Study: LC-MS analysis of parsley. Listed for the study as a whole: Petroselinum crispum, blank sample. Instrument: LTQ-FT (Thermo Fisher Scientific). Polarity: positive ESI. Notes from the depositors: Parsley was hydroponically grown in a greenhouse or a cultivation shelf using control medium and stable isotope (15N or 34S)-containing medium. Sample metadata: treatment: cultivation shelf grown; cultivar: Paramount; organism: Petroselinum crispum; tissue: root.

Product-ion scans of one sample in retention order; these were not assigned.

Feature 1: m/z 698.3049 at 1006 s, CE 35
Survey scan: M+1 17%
Peak m/z	RA [%]
235.1678	29
294.1866	50
515.9558	100
527.8610	89
536.0909	34
564.3691	34
568.9324	94
593.1588	57
634.1522	81
639.2296	48

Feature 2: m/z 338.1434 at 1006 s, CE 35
Peak m/z	RA [%]
130.0354	100
144.9703	8
208.9110	13
276.1327	26
291.2642	10
292.0887	68
292.9982	5
293.9906	13
319.7927	16
321.3054	5

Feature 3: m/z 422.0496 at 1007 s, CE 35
Peak m/z	RA [%]
170.9872	25
225.2397	1
260.0646	86
293.0953	100
302.3179	2
318.1076	1
378.1319	2
386.1742	2
403.1217	2
404.1170	7

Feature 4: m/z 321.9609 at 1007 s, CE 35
Peak m/z	RA [%]
130.0861	13
176.0375	6
193.1030	8
260.0333	4
277.9909	100
304.1481	3

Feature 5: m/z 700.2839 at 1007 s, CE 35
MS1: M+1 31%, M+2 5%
Peak m/z	RA [%]
395.3312	23
539.0465	44
548.7970	44
554.3625	18
567.1223	43
569.0522	28
572.0587	21
609.2166	18
656.2271	100
657.1325	26

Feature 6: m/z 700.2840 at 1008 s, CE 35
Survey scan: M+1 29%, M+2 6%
Peak m/z	RA [%]
339.8833	15
352.2599	29
507.5929	29
565.8782	100
571.3090	82
610.1890	20
617.8146	19
618.7271	38
640.0218	72
683.3286	20

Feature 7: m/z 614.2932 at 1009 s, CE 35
Peak m/z	RA [%]
226.1588	15
267.0710	11
302.7565	25
434.8047	65
480.0070	37
485.1237	100
498.5889	68
553.7385	59
596.0372	29
597.4183	15

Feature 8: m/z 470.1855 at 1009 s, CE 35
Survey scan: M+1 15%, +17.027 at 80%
Peak m/z	RA [%]
271.9674	32
274.2555	24
291.2160	33
292.2262	15
310.0365	22
324.9864	43
342.9360	52
383.3374	34
426.2740	52
454.1347	100

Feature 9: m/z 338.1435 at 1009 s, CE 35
Peak m/z	RA [%]
129.9731	100
162.9840	3
202.0158	5
203.9227	3
208.9015	4
276.1485	15
292.0620	45
293.9948	5
308.1649	3
320.0257	6

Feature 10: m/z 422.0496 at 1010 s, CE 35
Peak m/z	RA [%]
170.9377	30
260.0169	68
275.1104	2
288.0158	3
293.1094	100
331.7754	1
378.0306	2
386.2480	3
403.7052	3
404.3221	7

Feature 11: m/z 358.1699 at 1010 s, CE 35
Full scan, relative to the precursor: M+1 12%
Peak m/z	RA [%]
114.9968	6
150.0610	4
178.8790	3
208.7960	13
240.9530	3
258.2532	11
258.9602	26
294.2942	14
294.9427	100
340.7330	54

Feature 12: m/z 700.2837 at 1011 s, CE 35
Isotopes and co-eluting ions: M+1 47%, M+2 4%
Peak m/z	RA [%]
340.0862	8
360.4113	11
417.9266	21
492.3923	14
554.0534	35
626.8454	20
663.9066	17
681.9733	100

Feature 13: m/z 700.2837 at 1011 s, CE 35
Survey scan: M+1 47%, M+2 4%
Peak m/z	RA [%]
221.1382	27
430.1807	27
434.8014	57
511.4512	29
527.8710	50
609.5633	100
656.5924	80
682.6321	26

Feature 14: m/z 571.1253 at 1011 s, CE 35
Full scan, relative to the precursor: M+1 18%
Peak m/z	RA [%]
379.1216	47
395.0341	12
441.2145	13
442.2267	13
481.0291	13
490.1736	14
491.2206	8
496.9244	7
503.5788	7
553.3535	100

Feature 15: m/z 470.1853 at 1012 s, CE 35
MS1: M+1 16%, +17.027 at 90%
Peak m/z	RA [%]
247.2886	18
261.9667	19
290.9017	20
308.9598	15
320.0863	11
341.7710	100
407.3251	11
425.1104	24
452.8739	11
453.9711	22

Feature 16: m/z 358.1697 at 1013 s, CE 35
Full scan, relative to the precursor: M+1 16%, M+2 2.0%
Peak m/z	RA [%]
114.9246	6
208.8198	13
240.9472	3
258.0886	9
258.9546	33
276.9499	3
294.2393	18
294.9471	100
339.6547	7
340.8123	54

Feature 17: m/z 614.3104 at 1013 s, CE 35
Peak m/z	RA [%]
242.2531	90
390.0693	74
413.3972	71
432.0098	61
483.9522	66
484.9380	67
524.1880	55
532.4464	100
556.6441	62
596.5085	68

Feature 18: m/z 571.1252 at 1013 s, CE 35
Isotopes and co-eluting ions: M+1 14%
Peak m/z	RA [%]
176.8957	11
379.1376	65
381.2457	10
393.2579	7
408.2479	7
437.0161	20
442.0899	19
489.0104	9
535.2714	8
553.2127	100

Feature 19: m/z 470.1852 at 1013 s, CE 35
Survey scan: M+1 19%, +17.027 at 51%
Peak m/z	RA [%]
144.8665	33
245.2783	60
336.3176	36
342.2774	100
367.1410	38
385.8108	47
425.2897	72
427.1971	31
452.7127	94
453.3609	83

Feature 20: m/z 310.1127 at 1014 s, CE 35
Peak m/z	RA [%]
118.0212	16
129.9575	48
164.1230	8
181.0500	30
192.1653	8
206.2472	6
266.3075	5
291.2165	14
291.9868	100
292.7189	5

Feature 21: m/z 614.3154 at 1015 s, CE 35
Peak m/z	RA [%]
355.1082	36
364.4027	9
376.1546	37
406.2911	15
417.2270	13
480.0491	50
485.1472	100
513.2119	24
596.3151	89

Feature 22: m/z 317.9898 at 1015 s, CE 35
Peak m/z	RA [%]
189.1033	1
196.9651	3
202.0033	5
228.0563	57
245.9034	4
256.0685	100
272.0323	44
273.9835	2
282.0812	8
300.0414	53

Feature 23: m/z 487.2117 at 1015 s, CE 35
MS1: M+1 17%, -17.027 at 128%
Peak m/z	RA [%]
147.0544	31
147.9853	39
230.9842	34
248.7879	43
294.0125	13
294.9417	11
353.8048	16
359.0630	100
373.0070	12
424.8578	32

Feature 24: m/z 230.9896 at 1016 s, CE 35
Peak m/z	RA [%]
141.9428	15
142.9641	21
158.9314	40
168.8557	22
185.0587	100
190.0294	59
202.2238	10
203.0726	59
213.0115	70
214.0584	15

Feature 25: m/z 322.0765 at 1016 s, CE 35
Peak m/z	RA [%]
129.9590	47
175.9193	10
192.9719	15
231.8728	1
247.0890	2
260.0147	8
276.0424	1
278.0455	100
303.9642	11

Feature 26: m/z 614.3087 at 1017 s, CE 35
Peak m/z	RA [%]
288.8864	22
356.1509	35
392.2517	16
444.2008	78
452.2148	21
484.5223	100
502.5286	34
524.5060	38
567.9417	33
596.6434	20

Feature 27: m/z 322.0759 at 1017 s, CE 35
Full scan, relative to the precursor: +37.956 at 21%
Peak m/z	RA [%]
129.9588	64
176.0020	14
193.0238	23
247.2096	1
260.0297	9
265.8311	2
276.1475	3
278.0086	100
281.0239	2
304.1692	9

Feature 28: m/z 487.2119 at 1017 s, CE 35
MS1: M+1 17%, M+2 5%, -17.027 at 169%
Peak m/z	RA [%]
145.9694	13
248.8305	46
279.9650	4
299.2426	7
313.0088	6
358.9522	100
407.0994	8
423.1994	8
469.1060	6
470.3482	28

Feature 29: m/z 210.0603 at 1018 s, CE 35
Peak m/z	RA [%]
174.9531	7
182.0883	1
192.8712	100

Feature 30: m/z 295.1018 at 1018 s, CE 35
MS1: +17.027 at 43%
Peak m/z	RA [%]
96.9503	21
115.0743	61
132.9276	17
145.1073	27
204.9006	24
214.0967	41
241.0491	25
249.0065	43
259.0601	51
277.0113	100
